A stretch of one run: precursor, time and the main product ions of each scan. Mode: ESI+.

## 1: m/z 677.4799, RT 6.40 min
#Mass, norm. int.
147.1156, 7
184.0687, 19
325.2022, 15
333.1651, 7
349.2812, 9
350.2794, 12
351.2498, 16
352.2553, 7
353.1711, 8
355.2798, 11
361.2281, 8
365.1303, 8
376.2493, 8
409.1721, 12
493.3275, 11
494.3400, 7
675.4291, 8
677.4770, 100

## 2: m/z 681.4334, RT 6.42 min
#Mass, norm. int.
121.1080, 9
171.1053, 18
184.0710, 9
283.2019, 10
325.1861, 11
351.2476, 100
352.2564, 15
353.1806, 23
353.2561, 12
355.2895, 10
365.1335, 10
383.1886, 36
477.3255, 10
671.1129, 10
678.4469, 14
678.4860, 12
679.4349, 24
681.4378, 76

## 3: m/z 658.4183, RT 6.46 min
#Mass, norm. int.
127.1108, 8
161.1312, 8
163.0756, 7
263.2070, 8
311.2562, 7
312.2549, 7
343.2163, 13
355.2772, 10
361.1592, 7
363.2512, 11
365.1404, 7
424.3055, 8
453.3378, 10
575.4081, 8
655.3179, 7
655.4499, 20
656.4131, 8
658.4186, 100

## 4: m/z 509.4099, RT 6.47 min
#Mass, norm. int.
95.0807, 60
107.0874, 51
121.0881, 39
147.0839, 41
163.1591, 43
201.1306, 44
217.1483, 50
221.1073, 41
227.0966, 47
241.1057, 42
255.0638, 46
257.1546, 42
281.2462, 42
343.1962, 46
383.1686, 41
393.2218, 46
449.1367, 50
507.3305, 100

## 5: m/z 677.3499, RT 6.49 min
#Mass, norm. int.
107.0866, 8
134.9653, 8
142.9460, 11
145.0985, 10
184.0730, 25
333.1675, 13
339.2509, 10
345.2435, 8
359.3021, 9
365.1363, 10
491.3045, 9
493.3215, 8
517.3433, 9
557.4008, 21
663.4434, 8
675.4163, 14
675.4672, 18
677.3528, 100

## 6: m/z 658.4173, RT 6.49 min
#Mass, norm. int.
167.1046, 21
193.1175, 23
209.1100, 21
339.2467, 36
340.2645, 24
349.2415, 20
365.1388, 22
371.2504, 21
379.1386, 25
467.3077, 21
470.3294, 23
473.3555, 19
540.7499, 20
575.4286, 31
655.4338, 37
655.5219, 21
656.4188, 33
658.4146, 100

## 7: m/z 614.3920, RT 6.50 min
#Mass, norm. int.
112.8483, 4
133.0619, 5
144.8283, 4
195.1133, 4
207.0967, 5
210.1257, 4
275.1967, 5
280.1205, 4
326.1885, 4
361.2294, 4
362.2480, 4
363.2601, 5
365.1374, 10
555.4276, 4
611.4021, 5
611.4613, 4
612.3781, 9
614.3920, 100

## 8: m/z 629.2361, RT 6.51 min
#Mass, norm. int.
105.0324, 10
117.0717, 6
175.1423, 7
177.0952, 9
189.0210, 7
199.1419, 9
261.1115, 37
311.2542, 8
317.1773, 8
333.1670, 8
384.2364, 7
409.1340, 35
507.2014, 16
508.1998, 20
608.3968, 7
627.3466, 8
627.3809, 7
629.2379, 100

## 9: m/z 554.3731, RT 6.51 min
#Mass, norm. int.
247.1533, 5
281.1599, 8
283.1740, 7
293.2199, 5
307.2318, 6
308.1492, 8
321.2376, 6
325.2003, 7
345.0336, 5
379.2865, 5
423.2581, 5
491.3200, 6
492.3387, 6
493.3065, 9
537.3715, 7
551.3455, 37
552.3338, 17
554.3725, 100

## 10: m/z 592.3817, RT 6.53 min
#Mass, norm. int.
135.0444, 3
177.1153, 5
178.1635, 3
195.1025, 4
215.1879, 3
311.2555, 7
327.2050, 3
390.2711, 3
394.1305, 3
438.2937, 3
473.2209, 3
545.3317, 3
551.3350, 7
571.3714, 3
575.3907, 4
589.3879, 14
590.3940, 10
592.3817, 100

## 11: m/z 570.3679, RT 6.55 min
#Mass, norm. int.
181.1217, 2
203.1154, 2
219.1399, 2
225.1066, 2
252.1288, 2
319.2227, 3
321.2412, 2
355.2699, 2
369.2387, 3
401.2854, 2
499.3750, 3
509.3246, 2
538.3943, 3
567.3657, 3
568.2584, 2
568.3710, 2
568.3789, 5
570.3651, 100

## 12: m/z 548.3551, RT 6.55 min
#Mass, norm. int.
183.1693, 3
238.1633, 3
243.1684, 3
245.1928, 4
249.1036, 3
268.1731, 4
330.2226, 3
344.2407, 3
382.2124, 3
429.2606, 3
435.2842, 3
465.3145, 3
513.3555, 3
531.3804, 3
545.3525, 17
545.6677, 3
546.3529, 17
548.3549, 100

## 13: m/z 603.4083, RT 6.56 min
#Mass, norm. int.
105.0366, 60
128.0657, 63
137.0924, 51
147.1333, 46
163.0753, 57
167.1128, 43
179.0802, 46
267.0378, 43
279.1782, 40
312.2586, 65
321.0256, 43
346.1798, 48
375.1939, 51
388.1953, 43
445.2742, 56
559.3217, 100
571.3786, 54
601.3760, 55

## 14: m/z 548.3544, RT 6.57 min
#Mass, norm. int.
130.0786, 3
133.1010, 3
235.1213, 2
251.1151, 2
311.2569, 2
319.2022, 2
321.2383, 3
329.2085, 3
333.2553, 3
388.2556, 2
401.2668, 3
491.3242, 2
503.3407, 3
509.3201, 2
514.1904, 2
545.3478, 10
546.3453, 5
548.3543, 100

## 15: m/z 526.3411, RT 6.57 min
#Mass, norm. int.
215.1810, 3
221.1403, 4
245.1375, 4
319.1883, 4
329.2079, 4
330.2133, 3
369.2363, 3
371.2113, 4
387.2466, 8
388.2423, 5
397.3063, 3
411.2512, 3
471.3042, 5
511.3331, 6
523.2967, 4
523.3320, 6
524.3560, 3
526.3412, 100

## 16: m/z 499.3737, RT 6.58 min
#Mass, norm. int.
93.0827, 13
110.1023, 12
115.0557, 12
159.0759, 12
175.1109, 12
200.1057, 12
207.1059, 13
217.1193, 13
221.1994, 14
347.2202, 15
363.2375, 13
366.9230, 12
377.9076, 12
399.3040, 12
497.3545, 100
497.4361, 12
497.8076, 19
499.3746, 69

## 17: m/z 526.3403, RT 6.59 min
#Mass, norm. int.
197.0906, 2
207.1378, 3
241.1465, 2
245.1483, 2
246.1437, 3
261.1125, 2
313.2165, 5
317.2001, 2
319.1999, 3
329.2095, 4
371.2108, 2
387.2515, 9
413.2620, 5
469.2869, 3
509.3733, 2
511.3574, 2
523.3625, 5
526.3427, 100

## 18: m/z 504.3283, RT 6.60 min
#Mass, norm. int.
107.0874, 2
149.0977, 2
205.0702, 2
233.1189, 3
233.1514, 2
234.1208, 3
293.2043, 2
332.3035, 2
409.7935, 2
457.2869, 2
459.3133, 2
485.3971, 2
489.3645, 2
489.9949, 2
501.3719, 3
502.3175, 3
502.3937, 4
504.3297, 100

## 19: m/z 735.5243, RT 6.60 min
#Mass, norm. int.
107.0837, 5
109.1008, 3
117.0714, 4
125.0966, 9
168.1118, 3
170.0946, 3
261.1214, 3
331.2278, 4
417.2483, 3
437.2151, 4
478.8130, 3
545.3433, 3
547.3656, 3
717.4469, 4
732.4527, 4
733.4652, 7
733.4780, 9
735.5243, 100

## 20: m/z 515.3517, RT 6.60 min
#Mass, norm. int.
249.1469, 7
261.1506, 7
277.1519, 6
289.1733, 6
290.1831, 7
319.1936, 6
371.2602, 6
397.2677, 39
398.2697, 7
399.2861, 10
421.2361, 6
439.2815, 14
455.3156, 16
481.3239, 6
482.3177, 6
512.3596, 7
513.3555, 100
515.3575, 59

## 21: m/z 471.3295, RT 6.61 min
#Mass, norm. int.
59.9497, 8
106.9454, 9
108.0898, 8
111.0475, 8
147.0747, 8
148.1223, 8
195.1330, 9
201.1283, 9
202.1255, 12
209.0849, 8
220.1451, 10
239.1465, 9
273.1097, 8
343.2376, 9
362.1546, 9
414.2982, 9
469.3149, 27
471.3338, 100

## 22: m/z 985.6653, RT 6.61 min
#Mass, norm. int.
184.0759, 4
233.1178, 4
397.2789, 3
403.1745, 3
496.5843, 3
509.3194, 4
513.3611, 4
514.3682, 3
529.3494, 4
551.2201, 3
616.3398, 4
667.3891, 3
743.4189, 4
925.5384, 3
981.5529, 4
983.6107, 4
983.6828, 4
985.6660, 100

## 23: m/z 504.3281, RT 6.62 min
#Mass, norm. int.
76.0537, 4
111.0808, 5
233.1144, 5
235.1224, 5
267.1652, 4
273.1812, 15
274.1836, 7
275.1896, 5
277.1539, 4
293.2082, 8
369.2421, 4
395.2434, 4
467.3721, 4
473.3303, 5
501.3583, 13
502.3195, 5
502.3611, 7
504.3274, 100

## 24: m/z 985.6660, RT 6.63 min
#Mass, norm. int.
161.0960, 7
223.1346, 6
317.1711, 6
411.2431, 6
427.1974, 8
499.2960, 7
499.3748, 7
520.3011, 7
559.3158, 8
602.3394, 8
605.3494, 6
615.4275, 6
633.4153, 6
734.4363, 6
981.6182, 6
982.5799, 6
983.5922, 9
985.6667, 100

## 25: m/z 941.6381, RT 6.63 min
#Mass, norm. int.
195.1082, 2
239.1614, 1
302.8625, 1
347.2524, 2
373.2166, 2
403.2396, 2
427.2251, 2
453.2924, 2
467.3009, 2
513.3595, 2
567.3723, 1
615.4226, 6
650.1371, 1
765.4774, 1
865.5332, 1
938.6111, 2
939.6181, 3
941.6370, 100

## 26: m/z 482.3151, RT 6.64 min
#Mass, norm. int.
74.9375, 3
111.0767, 3
122.1057, 3
133.0992, 7
189.1597, 4
201.1654, 7
211.0587, 3
233.1235, 4
357.2439, 3
395.3386, 3
397.2188, 4
425.3372, 3
465.3240, 3
479.3068, 7
479.3447, 4
480.3195, 5
480.3604, 8
482.3145, 100

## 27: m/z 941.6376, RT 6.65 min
#Mass, norm. int.
121.0401, 3
153.0938, 3
195.0993, 4
229.1617, 3
305.0433, 3
362.2013, 3
427.1987, 5
428.2309, 3
451.2613, 3
513.3546, 3
587.3699, 3
643.3762, 3
686.4838, 3
938.4967, 3
938.5661, 4
939.5251, 3
939.5877, 4
941.6392, 100

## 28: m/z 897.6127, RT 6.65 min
#Mass, norm. int.
90.1062, 1
126.1063, 1
138.0626, 1
207.1281, 1
219.1044, 2
227.2197, 1
233.1205, 2
234.1124, 1
311.3022, 1
427.2132, 4
558.3458, 1
837.4099, 2
893.5308, 2
894.4851, 1
894.5856, 1
895.4973, 2
896.1031, 2
897.6121, 100

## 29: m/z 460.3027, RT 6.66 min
#Mass, norm. int.
93.0711, 2
107.0874, 2
139.0817, 2
153.0716, 1
166.0886, 1
187.1440, 1
269.1409, 2
269.1866, 2
276.1376, 1
288.1919, 1
290.3497, 2
310.1771, 1
420.3054, 1
427.2890, 1
457.2931, 3
457.3316, 2
458.7386, 1
460.3023, 100

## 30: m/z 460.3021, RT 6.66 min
#Mass, norm. int.
74.8911, 2
111.0820, 2
189.1708, 2
213.1072, 2
229.2167, 3
285.2406, 5
286.2510, 2
329.2508, 3
335.2618, 2
348.2474, 2
368.2765, 2
375.2968, 2
441.3162, 3
457.2482, 2
457.2912, 2
457.3509, 3
458.3531, 3
460.3027, 100

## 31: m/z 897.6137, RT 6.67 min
#Mass, norm. int.
123.0370, 2
139.1114, 2
155.1131, 2
171.1158, 2
184.0711, 2
191.1011, 2
227.1279, 3
321.2194, 2
344.0852, 2
482.2998, 2
494.4149, 2
521.3318, 2
584.2788, 2
893.5459, 3
894.5782, 2
895.5696, 2
895.6479, 2
897.6134, 100

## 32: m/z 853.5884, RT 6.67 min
#Mass, norm. int.
148.1103, 1
165.0626, 1
227.0280, 1
227.1299, 1
285.2632, 1
323.1900, 1
370.2352, 1
427.2218, 1
483.3354, 1
511.3326, 1
533.3203, 1
654.9535, 1
850.4707, 1
850.6053, 1
851.4595, 1
851.5207, 2
851.5931, 1
853.5881, 100

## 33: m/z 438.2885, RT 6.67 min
#Mass, norm. int.
75.8943, 2
76.8954, 2
100.0757, 2
109.1006, 3
147.0818, 2
170.1624, 2
175.1582, 2
179.0908, 2
193.1600, 2
203.1070, 2
218.9869, 2
257.2220, 3
327.2297, 2
419.2977, 2
423.9459, 3
435.2960, 3
436.2990, 3
438.2882, 100

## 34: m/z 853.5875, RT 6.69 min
#Mass, norm. int.
109.1009, 1
255.1341, 1
331.1803, 1
363.2375, 1
393.2342, 1
437.2903, 1
443.2987, 1
501.3607, 1
509.3665, 2
615.4459, 1
849.4965, 1
849.5411, 1
849.5794, 1
850.5511, 1
851.5139, 1
851.5930, 1
851.6390, 1
853.5859, 100

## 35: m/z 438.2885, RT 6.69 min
#Mass, norm. int.
91.0583, 3
105.0720, 2
125.0613, 3
158.1192, 3
164.9911, 3
170.0431, 3
173.1350, 3
186.1362, 2
213.1599, 4
221.1875, 3
257.2281, 3
283.0804, 3
347.1572, 2
373.2117, 2
383.2953, 3
435.2803, 3
436.2911, 4
438.2874, 100

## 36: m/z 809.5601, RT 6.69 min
#Mass, norm. int.
92.0591, 1
123.1164, 1
140.0747, 1
184.0734, 5
233.0690, 1
291.1784, 1
395.3665, 1
464.3082, 1
469.2962, 1
479.3217, 1
503.3376, 1
517.2832, 1
571.3682, 1
613.3340, 1
719.4227, 1
806.5308, 1
807.5060, 2
809.5615, 100

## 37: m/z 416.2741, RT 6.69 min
#Mass, norm. int.
81.0460, 6
95.0867, 6
109.0220, 5
110.1010, 6
123.1186, 6
127.1155, 6
138.0650, 6
147.1131, 5
157.1214, 5
167.1436, 6
178.1128, 5
213.1237, 6
241.1987, 6
295.0570, 8
335.2967, 5
413.2723, 7
413.3206, 10
416.2709, 100

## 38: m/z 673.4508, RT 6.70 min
#Mass, norm. int.
119.0847, 9
121.1014, 14
123.0800, 11
169.0859, 9
189.0395, 8
189.1317, 13
205.1212, 12
238.1387, 8
262.1213, 8
311.2644, 8
366.2795, 9
482.3367, 10
521.2955, 9
628.8525, 9
670.4553, 8
671.4515, 9
671.4737, 9
673.4469, 100

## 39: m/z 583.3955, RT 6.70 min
#Mass, norm. int.
161.0962, 4
171.1073, 4
171.1443, 5
173.0925, 4
235.1288, 5
251.1603, 5
256.1547, 5
257.2698, 5
281.0899, 4
293.1928, 4
295.0890, 4
309.1729, 7
338.1172, 5
363.1822, 5
378.2998, 5
580.3649, 7
581.3878, 14
583.3911, 100

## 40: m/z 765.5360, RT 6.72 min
#Mass, norm. int.
107.0880, 1
111.0449, 1
119.0880, 1
134.1063, 1
141.0933, 1
155.0215, 1
175.1583, 1
189.1134, 1
193.1214, 1
209.1595, 1
283.1743, 1
321.1361, 1
353.2602, 1
694.8408, 1
747.4876, 1
762.4973, 1
763.4934, 1
765.5353, 100

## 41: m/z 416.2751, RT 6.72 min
#Mass, norm. int.
93.0676, 10
103.0900, 9
109.1033, 9
112.0872, 11
116.9386, 10
159.1161, 9
163.1551, 10
179.1361, 9
180.1463, 10
203.0950, 9
205.1641, 11
239.1526, 10
295.0559, 10
313.2775, 10
339.2446, 9
413.2720, 17
413.3196, 15
416.2758, 100

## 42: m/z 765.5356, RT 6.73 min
#Mass, norm. int.
109.1010, 1
151.0757, 1
162.9135, 1
437.2449, 1
720.4103, 1
763.4859, 2
765.5342, 100

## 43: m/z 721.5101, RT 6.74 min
#Mass, norm. int.
184.0716, 1
195.1051, 1
281.1319, 1
301.1456, 1
323.1420, 1
337.1001, 1
361.2357, 1
393.2030, 1
424.2451, 1
484.6715, 1
533.3478, 1
608.4073, 1
665.4554, 1
717.9200, 1
718.4734, 1
718.4941, 1
719.4413, 3
721.5084, 100

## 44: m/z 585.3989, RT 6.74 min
#Mass, norm. int.
112.0430, 9
186.0170, 8
255.1534, 8
287.1333, 8
311.1964, 7
317.1754, 13
318.1712, 9
331.1536, 11
333.1494, 9
333.2356, 7
425.3148, 7
475.2991, 9
571.4969, 8
582.4136, 7
583.3884, 100
583.4422, 12
583.8881, 76
585.3969, 91

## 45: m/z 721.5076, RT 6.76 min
#Mass, norm. int.
181.0920, 1
267.1219, 1
419.2477, 1
465.3353, 1
718.4683, 1
719.4515, 2
721.5069, 100

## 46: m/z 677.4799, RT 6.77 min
#Mass, norm. int.
149.0949, 1
239.1491, 1
304.1304, 1
305.1717, 1
520.8591, 1
659.4197, 1
674.4077, 1
674.4559, 1
675.4351, 1
677.4810, 100

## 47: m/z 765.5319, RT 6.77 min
#Mass, norm. int.
139.0784, 4
178.1525, 4
193.1239, 4
231.1329, 4
249.1190, 4
275.1508, 5
276.1722, 4
397.2186, 4
419.2459, 4
421.2107, 6
471.2384, 6
472.2382, 5
561.3474, 6
761.5505, 5
762.4901, 4
763.4747, 6
763.5340, 5
765.5331, 100

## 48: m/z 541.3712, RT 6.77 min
#Mass, norm. int.
121.0991, 10
123.0832, 10
135.0787, 15
141.0600, 10
161.1566, 13
162.0919, 11
179.0833, 10
215.1458, 11
222.1288, 11
261.1529, 10
357.2588, 10
424.3180, 11
521.1723, 10
525.3951, 11
538.3764, 19
539.3521, 16
539.3861, 17
541.3691, 100

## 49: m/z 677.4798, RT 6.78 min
#Mass, norm. int.
123.1182, 1
675.4412, 1
677.4800, 100

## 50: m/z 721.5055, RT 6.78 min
#Mass, norm. int.
93.0670, 2
184.0695, 2
220.0999, 2
225.0750, 2
245.0831, 2
249.1077, 2
331.1938, 2
371.1773, 2
383.2615, 2
395.2419, 3
401.2347, 2
439.2283, 2
440.2505, 2
717.4606, 2
718.4897, 4
718.5424, 2
719.4517, 8
721.5071, 100

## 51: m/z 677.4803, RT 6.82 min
#Mass, norm. int.
161.1310, 4
307.2381, 3
321.1662, 4
345.1995, 8
345.2339, 5
349.2662, 3
365.1357, 3
391.2428, 3
405.2038, 4
405.2599, 4
407.2440, 4
475.3120, 5
480.3178, 3
493.3269, 3
501.3128, 3
663.4317, 3
675.4581, 10
677.4785, 100

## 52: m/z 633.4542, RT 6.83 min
#Mass, norm. int.
91.0580, 1
138.0506, 1
215.0900, 1
307.2032, 1
311.1578, 1
317.1744, 2
333.1709, 1
333.1850, 2
334.7972, 2
351.2139, 1
394.1762, 1
420.2352, 1
425.3625, 1
551.3441, 2
557.3978, 1
613.4299, 1
631.4002, 6
633.4534, 100

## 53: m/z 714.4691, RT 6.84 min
#Mass, norm. int.
179.0814, 19
227.1243, 24
250.0854, 18
349.2704, 82
350.2723, 39
351.2140, 22
351.2505, 18
353.2647, 99
354.2648, 20
355.2581, 96
356.2651, 23
384.1891, 100
385.1924, 22
401.2318, 30
425.2395, 18
445.2793, 18
457.3192, 20
712.4080, 16

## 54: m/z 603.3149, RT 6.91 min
#Mass, norm. int.
142.9386, 6
151.0332, 5
193.0493, 4
195.0594, 6
221.0735, 4
239.0873, 6
320.2014, 6
347.2199, 5
361.2124, 5
411.3019, 4
447.2855, 4
483.3629, 15
484.3696, 5
499.3711, 5
505.3441, 5
523.3570, 5
601.4045, 7
603.3146, 100

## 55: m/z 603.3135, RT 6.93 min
#Mass, norm. int.
142.9407, 11
205.1124, 9
293.2094, 9
317.1664, 13
325.2109, 10
394.1766, 10
447.2898, 16
483.3697, 16
485.3279, 9
505.3350, 13
506.3316, 9
545.4168, 10
561.3679, 9
565.3429, 11
599.4496, 15
600.4479, 40
601.4176, 16
603.3154, 100

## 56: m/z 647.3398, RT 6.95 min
#Mass, norm. int.
124.0489, 5
142.9364, 5
145.1032, 5
217.1186, 7
233.0774, 5
239.0845, 7
265.0951, 5
307.1823, 7
309.1195, 6
319.2100, 6
321.1706, 5
361.2267, 6
527.3933, 15
528.3889, 10
567.3764, 9
644.4465, 7
645.4320, 16
647.3396, 100

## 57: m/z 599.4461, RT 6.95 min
#Mass, norm. int.
97.1353, 10
191.1151, 10
198.9871, 9
223.0955, 12
255.1555, 9
317.1633, 11
331.2093, 12
333.2307, 9
389.2565, 13
483.3546, 15
505.3291, 10
533.3854, 11
538.3015, 9
563.3755, 10
596.4010, 11
597.3542, 11
597.4110, 20
599.4379, 100

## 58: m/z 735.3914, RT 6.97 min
#Mass, norm. int.
66.0107, 3
225.1065, 5
239.1185, 4
265.0956, 4
309.1378, 4
319.1743, 4
333.2486, 3
359.1950, 4
369.2220, 3
379.2828, 6
421.2830, 3
615.1476, 4
615.4443, 22
616.4399, 7
617.4481, 4
732.5098, 5
733.4882, 4
735.3919, 100

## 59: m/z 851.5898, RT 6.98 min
#Mass, norm. int.
97.0666, 78
137.0957, 59
159.1179, 63
184.0693, 78
219.0978, 87
220.2148, 58
235.1296, 77
359.2073, 92
447.3009, 69
491.3094, 70
495.3817, 86
549.3624, 67
590.4258, 58
725.5292, 68
779.4053, 72
847.5387, 59
849.5383, 92
849.5657, 100

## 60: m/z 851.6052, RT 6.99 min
#Mass, norm. int.
184.0746, 3
188.1515, 2
261.1829, 2
323.1401, 3
325.1996, 2
359.2226, 3
371.2599, 2
439.3250, 2
535.3073, 2
675.4412, 2
749.4849, 2
780.4219, 3
781.4060, 2
848.5405, 2
849.4618, 3
849.5514, 2
849.6031, 4
851.6043, 100

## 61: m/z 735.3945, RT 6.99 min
#Mass, norm. int.
74.9323, 5
109.0672, 9
120.0901, 5
137.0548, 7
142.9380, 6
149.0534, 5
215.9805, 5
317.1762, 8
365.1468, 5
367.2816, 7
403.2410, 6
435.3051, 8
615.4391, 26
616.4521, 8
731.4951, 5
732.4815, 9
733.4671, 19
735.3953, 100

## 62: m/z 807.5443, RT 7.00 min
#Mass, norm. int.
184.0718, 13
318.2163, 9
325.2032, 7
327.7722, 5
381.1724, 7
429.3954, 5
451.3073, 6
459.2350, 6
465.3199, 7
479.2509, 6
483.3203, 5
498.3015, 6
531.3682, 5
736.3860, 6
803.5595, 8
804.5531, 8
805.5155, 9
807.5432, 100

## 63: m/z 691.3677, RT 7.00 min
#Mass, norm. int.
125.1144, 7
144.0632, 7
239.0873, 8
249.1720, 8
265.0976, 9
317.1692, 8
333.2092, 7
365.1388, 13
399.2254, 7
536.3522, 9
571.4176, 28
572.4175, 8
629.4205, 15
631.4191, 8
688.4374, 8
688.4771, 8
689.4668, 18
691.3672, 100

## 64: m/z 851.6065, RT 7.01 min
#Mass, norm. int.
53.0572, 1
155.1126, 1
307.1892, 1
325.2102, 2
338.1419, 1
365.2326, 2
447.2770, 2
505.3362, 2
508.3586, 2
521.3514, 2
645.3181, 1
663.4498, 1
680.4362, 1
848.5317, 1
848.5641, 2
849.5381, 2
849.6294, 1
851.6035, 100

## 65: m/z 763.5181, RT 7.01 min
#Mass, norm. int.
95.1000, 3
121.0999, 4
131.0871, 3
143.1267, 3
184.0721, 5
387.2348, 4
391.2443, 5
446.2498, 4
449.3184, 5
507.2917, 5
587.3573, 4
692.3757, 4
697.4302, 3
759.5379, 4
760.4264, 4
761.4855, 7
761.5281, 5
763.5156, 100

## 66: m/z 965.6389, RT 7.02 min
#Mass, norm. int.
129.0664, 6
241.1455, 7
325.2067, 7
465.3502, 8
472.3540, 6
477.3502, 7
495.3344, 7
499.3690, 7
504.3238, 10
513.3541, 7
531.3442, 8
549.3427, 8
591.2964, 6
733.4194, 6
962.6444, 6
963.6214, 6
963.7044, 8
965.6430, 100

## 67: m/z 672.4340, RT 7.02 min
#Mass, norm. int.
163.1110, 6
193.1539, 5
239.1264, 4
343.2031, 4
347.2510, 26
349.2590, 5
373.2759, 5
381.2361, 6
383.2265, 4
427.3579, 5
485.3150, 6
501.2772, 5
603.4271, 6
605.4315, 5
657.4843, 4
669.4478, 13
670.4322, 19
672.4302, 100

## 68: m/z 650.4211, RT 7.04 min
#Mass, norm. int.
139.0711, 8
151.0702, 5
187.0102, 5
283.2554, 5
283.2803, 8
325.2327, 5
335.1780, 5
335.2116, 7
347.2487, 12
355.1675, 6
381.2112, 6
584.3983, 5
631.4520, 5
647.4263, 12
647.4603, 15
648.3858, 7
648.4432, 14
650.4208, 100

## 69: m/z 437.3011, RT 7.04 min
#Mass, norm. int.
72.9165, 11
93.0651, 11
95.0848, 11
107.0272, 11
115.0961, 11
121.0660, 11
147.1157, 11
156.0824, 11
161.1310, 11
165.0237, 12
169.0845, 12
290.2201, 11
294.7875, 11
393.3354, 13
434.2934, 11
435.2798, 25
435.3144, 42
437.2992, 100

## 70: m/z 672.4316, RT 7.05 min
#Mass, norm. int.
125.0952, 4
175.8794, 4
205.1291, 6
316.1831, 4
318.1344, 4
347.2564, 100
348.2581, 30
349.2621, 4
371.2134, 4
384.2274, 4
499.3377, 6
531.3955, 5
641.4457, 4
669.4374, 18
670.4418, 5
670.4954, 4
670.5349, 8
672.4288, 36

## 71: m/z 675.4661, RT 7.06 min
#Mass, norm. int.
147.1225, 2
188.9818, 2
242.1473, 2
276.2034, 2
335.2671, 2
347.1455, 2
347.2551, 4
348.2630, 5
349.2584, 2
361.2310, 2
377.2286, 2
419.2247, 4
432.9716, 2
471.0072, 2
672.4316, 4
672.9346, 5
673.4396, 4
675.4656, 100

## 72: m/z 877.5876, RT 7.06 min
#Mass, norm. int.
119.0834, 4
134.0683, 3
184.0768, 3
267.1608, 4
273.1089, 3
376.2521, 3
385.2375, 3
453.3054, 3
521.3472, 3
534.3373, 4
551.3467, 3
575.4479, 3
595.3322, 3
873.5414, 4
873.6110, 3
874.5494, 5
875.5842, 7
877.5844, 100

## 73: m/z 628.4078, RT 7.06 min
#Mass, norm. int.
67.1010, 4
333.1711, 4
349.2057, 4
349.2593, 4
359.2242, 5
389.2458, 6
409.3498, 4
437.3353, 4
447.3003, 6
513.3458, 6
611.4564, 4
625.4152, 6
625.4269, 6
625.4446, 8
626.3550, 4
626.3969, 5
626.4401, 4
628.4084, 100

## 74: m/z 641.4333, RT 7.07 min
#Mass, norm. int.
180.0631, 4
232.8562, 4
240.7816, 4
244.1815, 4
313.2080, 6
319.1804, 5
345.2074, 8
347.2499, 8
429.3107, 4
437.3445, 6
455.3588, 6
606.3953, 5
637.4328, 4
638.4215, 5
638.4626, 7
639.4136, 12
639.4373, 13
641.4332, 100

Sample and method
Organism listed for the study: Homo sapiens
Acquired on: maXis
Preparation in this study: Swabs of laptop surface extracted and analysed by LC-MS/MS on a Bruker maXis instrument.
Study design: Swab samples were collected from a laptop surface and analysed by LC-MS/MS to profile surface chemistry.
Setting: laptop surface
Material: laptop surface swab
Data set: laptop v3
